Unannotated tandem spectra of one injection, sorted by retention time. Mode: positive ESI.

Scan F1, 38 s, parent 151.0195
66.019 24
68.982 100
69.984 7
70.981 9
82.014 17
83.013 4
86.992 23
96.986 19
110.007 59
111.013 6
128.022 16

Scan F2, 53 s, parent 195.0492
77.039 43
79.054 16
81.031 10
81.069 12
91.054 48
92.057 7
93.070 42
95.050 7
103.054 27
105.067 10
121.064 100
122.065 8
131.051 9
133.058 4
133.079 4
149.059 25

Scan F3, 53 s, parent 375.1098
81.067 8
107.053 7
121.065 19
135.040 9
149.059 100
150.061 14
151.075 7
159.044 5
161.055 11
163.043 8
167.073 9
177.054 26
178.069 8
179.073 9
182.073 5
195.067 28
197.083 10
213.076 7
214.092 7
215.094 20

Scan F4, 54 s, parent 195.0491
77.038 49
79.055 10
81.031 10
81.070 17
91.054 48
92.055 6
93.071 38
94.072 7
95.048 7
103.054 27
105.069 13
121.064 100
122.067 6
131.048 7
134.039 4
149.059 25

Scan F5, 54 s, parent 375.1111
79.066 6
81.068 7
105.069 5
121.065 11
133.069 7
135.080 5
149.060 100
150.065 8
151.080 7
161.057 7
163.039 5
163.084 8
167.073 15
177.056 30
178.057 9
179.068 16
195.067 27
196.063 6
196.089 8
213.072 7
215.089 9
358.106 5

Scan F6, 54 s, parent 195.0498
77.039 39
79.053 15
81.032 11
81.070 16
91.054 54
92.059 4
93.070 36
95.047 7
103.054 28
105.043 4
105.068 6
121.065 100
122.068 8
131.048 7
149.059 27

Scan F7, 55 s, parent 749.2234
149.058 7
167.070 7
177.054 11
195.065 100
196.069 8
213.076 81
214.079 6

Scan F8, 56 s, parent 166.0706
77.038 30
79.053 19
81.032 8
81.070 13
91.055 35
92.059 5
93.069 36
94.077 8
103.054 52
120.081 100
121.068 27

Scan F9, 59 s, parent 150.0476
65.038 11
77.038 100
78.043 12
79.052 9
81.030 6
81.069 5
91.055 67
92.061 7
93.069 12
95.046 7
103.056 11
105.047 7
121.062 31
122.074 4

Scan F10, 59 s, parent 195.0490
77.037 46
79.051 7
81.032 6
81.071 11
91.054 37
92.058 4
93.071 29
103.054 28
105.045 4
105.068 10
121.064 100
122.067 5
131.049 5
149.060 16

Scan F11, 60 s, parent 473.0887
85.030 5
98.982 12
121.065 10
145.048 5
149.059 58
150.063 8
151.068 4
163.033 5
163.057 12
167.070 27
168.073 7
177.055 64
178.063 5
179.067 22
195.065 100
196.068 11
196.103 7
197.075 15
213.072 28
215.087 7

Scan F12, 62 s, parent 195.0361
65.040 4
77.038 42
79.054 14
81.036 9
81.069 11
91.055 37
93.069 44
94.070 5
95.049 4
103.054 20
104.057 5
105.045 6
105.068 10
121.065 100
122.069 7
131.050 7
149.057 21

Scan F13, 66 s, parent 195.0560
77.039 51
78.045 13
79.054 11
81.032 9
81.069 24
91.055 55
93.071 47
94.074 4
95.049 5
97.056 5
103.055 40
105.042 4
121.064 100
122.065 8
131.047 9
134.036 5
135.045 6
149.060 34

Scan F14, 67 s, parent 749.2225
149.059 10
163.058 4
167.070 8
177.053 11
195.065 100
196.070 11
213.075 87
214.078 12

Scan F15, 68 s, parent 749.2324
149.061 7
167.070 9
177.053 14
195.065 100
196.069 10
213.077 72
214.081 8
375.141 4

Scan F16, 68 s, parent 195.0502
77.039 45
79.055 14
81.035 6
81.069 11
91.055 42
93.069 45
95.047 6
103.056 18
104.057 9
105.045 6
105.069 10
121.065 100
122.069 10
131.048 10
149.061 22
150.058 6

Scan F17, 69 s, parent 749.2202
149.059 6
167.070 8
177.056 12
195.066 100
196.069 9
213.077 82
214.080 10
357.119 5

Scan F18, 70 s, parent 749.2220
149.060 9
167.071 6
177.055 10
195.065 100
196.069 11
213.075 80
214.079 10
357.119 5

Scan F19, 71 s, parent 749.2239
149.059 8
167.070 6
177.054 12
195.065 100
196.068 11
213.076 83
214.083 7
357.120 4

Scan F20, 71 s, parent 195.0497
53.035 4
77.039 40
79.054 12
81.032 5
81.069 11
91.055 43
93.070 37
95.050 5
103.055 24
105.044 5
105.071 7
121.066 100
122.068 7
131.050 8
149.061 15

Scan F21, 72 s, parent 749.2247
149.060 8
167.069 6
177.054 12
195.065 100
196.068 9
213.075 88
214.078 8

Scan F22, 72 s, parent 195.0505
77.039 37
78.043 5
79.055 14
81.032 7
81.069 14
91.054 50
92.057 7
93.071 39
103.055 25
105.064 5
107.050 4
121.064 100
122.069 6
131.047 11
149.060 25

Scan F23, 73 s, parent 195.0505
77.037 46
79.053 6
81.034 8
81.071 11
91.055 47
93.070 35
103.053 29
104.059 4
105.045 6
121.065 100
122.069 8
131.050 7
149.058 25

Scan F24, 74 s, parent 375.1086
121.063 15
149.060 100
150.076 7
159.041 6
167.075 5
177.054 34
178.061 5
195.063 42
213.072 6

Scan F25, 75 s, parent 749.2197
149.060 8
167.071 6
177.054 11
195.065 100
196.069 9
213.075 78
214.078 8

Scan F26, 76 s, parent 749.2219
149.060 9
167.070 5
177.056 10
195.065 100
196.068 10
213.076 82
214.080 6

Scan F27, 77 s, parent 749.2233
149.060 8
167.070 7
177.054 11
195.065 100
196.068 9
213.076 82
214.079 9

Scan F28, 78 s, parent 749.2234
149.060 8
167.071 6
177.054 10
195.065 100
196.067 10
213.076 86
214.079 7

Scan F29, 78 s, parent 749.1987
149.060 7
167.071 5
177.055 10
195.065 100
196.069 10
213.076 86
214.078 8

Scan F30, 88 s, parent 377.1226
81.074 21
109.065 11
133.064 13
135.079 13
137.058 10
151.080 25
153.062 11
161.063 12
177.027 6
179.067 100
180.082 9
186.138 5
195.096 6
197.080 15
215.093 69
216.096 18

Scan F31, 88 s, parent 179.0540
65.038 10
77.040 25
79.054 57
80.058 6
81.068 25
90.046 9
91.054 15
93.067 6
94.045 6
103.054 36
105.069 100
106.069 8
107.047 7
115.053 11
118.042 13
119.049 13
125.025 10
133.069 22
135.077 12
146.032 9
161.062 28
163.041 6

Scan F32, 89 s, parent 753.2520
121.081 5
149.062 7
163.064 6
169.080 7
179.073 74
180.080 5
181.082 5
195.065 45
196.067 9
197.082 100
198.084 11
213.077 36
214.087 6
215.090 82
216.093 11
341.121 9
359.148 10
375.115 8
377.140 8

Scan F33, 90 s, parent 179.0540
77.039 27
79.055 87
80.025 8
80.057 10
81.031 9
81.070 21
90.047 9
91.053 39
103.056 37
104.060 8
105.069 100
106.074 8
107.055 8
115.058 15
118.041 21
119.046 16
132.056 14
133.066 54
146.036 12
151.036 7
161.059 43
163.034 10

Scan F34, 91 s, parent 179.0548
71.010 9
77.039 58
79.055 62
80.056 8
81.071 24
90.044 12
91.054 27
94.045 11
103.052 35
105.070 100
106.070 14
109.031 8
115.053 23
118.040 24
119.053 14
120.058 8
131.047 8
133.026 9
133.064 53
135.087 17
146.037 12
161.059 52

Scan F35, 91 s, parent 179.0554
77.038 36
79.054 54
81.070 24
90.048 8
91.055 28
93.069 8
95.048 9
103.055 45
104.060 8
105.069 100
106.073 8
107.050 8
109.032 11
115.055 14
118.039 15
127.076 8
133.065 35
135.083 9
151.036 8
161.059 55
162.067 8
163.039 12

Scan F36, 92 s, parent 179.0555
67.055 7
77.038 56
79.053 80
80.056 7
81.068 35
89.038 11
91.054 24
93.074 7
103.053 34
105.071 100
106.075 13
107.051 7
109.027 8
115.055 16
118.046 11
119.049 24
125.022 18
133.067 36
135.076 16
146.037 16
161.059 49
163.041 17

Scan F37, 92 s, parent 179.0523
77.038 36
79.053 87
80.053 10
81.031 12
81.070 18
90.043 11
91.053 24
92.058 9
103.052 58
105.071 100
106.073 8
107.056 14
109.032 10
115.055 26
118.039 26
119.045 17
120.055 9
132.059 9
133.062 45
135.084 11
161.061 38
163.040 11

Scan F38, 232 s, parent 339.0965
69.033 6
85.032 6
103.056 5
121.065 6
127.040 13
135.050 8
149.065 9
163.039 100
164.042 16
173.070 5
177.052 38
195.067 5
228.073 6

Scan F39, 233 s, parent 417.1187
109.061 6
121.067 11
133.062 4
149.058 97
150.060 10
151.075 16
159.046 9
161.058 5
167.067 11
177.056 100
178.057 11
179.070 18
180.074 4
195.064 62
195.145 4
196.063 8
197.083 14
237.072 4

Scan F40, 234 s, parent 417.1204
81.069 4
105.069 5
121.063 15
149.059 80
150.066 10
151.077 11
159.045 16
161.054 8
167.068 7
177.055 100
178.057 13
178.161 4
179.068 23
195.065 57
196.068 9
197.085 15
231.070 4
237.067 5

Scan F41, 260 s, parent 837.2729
179.071 39
180.072 10
197.081 100
198.088 7
239.092 56
240.092 10
255.075 5
257.102 56
258.110 8
323.109 8
341.116 11
383.139 12
401.144 9
419.150 8
419.207 6
477.171 5
485.168 5
561.202 5
622.249 5

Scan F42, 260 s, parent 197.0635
79.055 14
81.069 100
99.010 7
105.068 16
133.067 10
151.079 6
161.070 6

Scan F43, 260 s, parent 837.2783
179.070 32
197.080 100
198.078 10
239.091 59
240.092 12
257.100 66
258.108 14
258.158 4
323.115 11
341.125 23
383.146 7
384.159 5
401.151 12
419.138 5
579.205 4

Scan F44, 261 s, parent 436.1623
81.067 6
85.028 8
109.062 11
151.073 20
161.077 8
163.035 9
179.070 100
180.078 9
181.070 5
197.082 40
198.084 7
221.092 6
239.093 8
419.097 5

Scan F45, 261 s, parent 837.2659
151.074 7
179.069 37
180.079 11
197.080 100
198.086 11
239.091 67
240.098 9
257.104 82
258.104 12
323.110 13
341.117 12
342.156 7
383.135 12
401.147 16
419.152 5
495.206 5

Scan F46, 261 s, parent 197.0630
67.054 7
79.058 12
81.069 100
81.104 5
82.074 13
95.088 6
105.069 22
133.063 18
151.074 10
152.092 7
166.089 5

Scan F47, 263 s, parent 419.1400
81.070 11
109.063 12
133.065 6
135.080 10
151.076 57
152.076 7
161.057 14
169.084 8
179.071 90
180.073 11
197.082 100
198.086 10
239.091 10

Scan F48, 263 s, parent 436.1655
85.027 6
109.064 8
133.065 9
151.077 26
161.060 10
163.056 4
179.071 100
180.069 13
197.081 42
198.084 5
239.091 6

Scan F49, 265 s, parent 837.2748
179.072 36
180.072 5
197.080 100
198.084 12
239.092 59
240.093 8
257.102 74
258.104 10
323.113 8
341.124 15
383.136 6
401.143 9
419.153 4

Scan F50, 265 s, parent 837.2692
179.070 40
197.080 100
198.085 6
239.091 67
240.096 10
257.102 64
258.106 8
323.111 7
341.122 13
383.128 4
401.147 6
419.154 5

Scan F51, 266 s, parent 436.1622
69.035 4
85.032 6
109.063 5
145.050 4
151.074 28
161.056 13
163.032 5
179.070 100
180.075 11
197.080 40
198.089 7
239.087 7

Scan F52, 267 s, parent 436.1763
85.031 5
109.064 4
127.038 6
133.065 9
151.073 23
161.061 10
179.070 100
180.074 14
181.069 4
197.081 38
198.087 9
239.089 4

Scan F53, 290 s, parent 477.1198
97.028 13
123.044 6
153.059 4
163.038 100
164.042 15
165.053 5
177.052 9
181.046 12
307.069 5
325.086 22

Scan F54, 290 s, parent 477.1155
97.027 5
163.039 100
164.039 18
165.051 4
177.053 9
325.093 12
326.114 4

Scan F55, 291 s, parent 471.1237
71.049 24
85.028 28
127.034 5
129.053 22
147.066 8
163.039 100
163.107 6
164.043 9
177.047 5
273.083 5
325.091 20

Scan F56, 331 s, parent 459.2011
101.049 4
131.069 6
143.131 5
145.063 8
147.044 20
148.046 4
149.094 100
150.106 10
165.051 5
167.111 8
293.138 14
294.160 5
311.149 29
312.149 6
397.190 4
424.217 5

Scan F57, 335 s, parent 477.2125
81.069 19
85.028 7
93.080 5
95.085 5
111.045 4
121.099 8
127.036 7
139.107 5
147.046 4
149.096 100
150.097 11
163.037 29
167.108 35
168.114 7
293.139 10
311.150 33
312.159 11
312.212 8
325.091 8
329.152 25
441.516 5

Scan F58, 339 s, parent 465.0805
85.028 11
127.037 11
303.049 100
304.051 13

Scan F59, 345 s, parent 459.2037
85.025 5
121.101 9
147.043 4
149.096 100
150.098 13
167.107 24
293.142 15
294.142 4
311.149 25
312.157 6

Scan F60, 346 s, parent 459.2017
149.096 100
150.101 11
167.105 21
293.136 14
311.149 23
312.148 6

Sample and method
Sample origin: Eremophila goodwinii
Mass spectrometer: micrOTOF-Q II
Phylogenetic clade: h12
Setting: eremean
Material: leaf extract
Dataset: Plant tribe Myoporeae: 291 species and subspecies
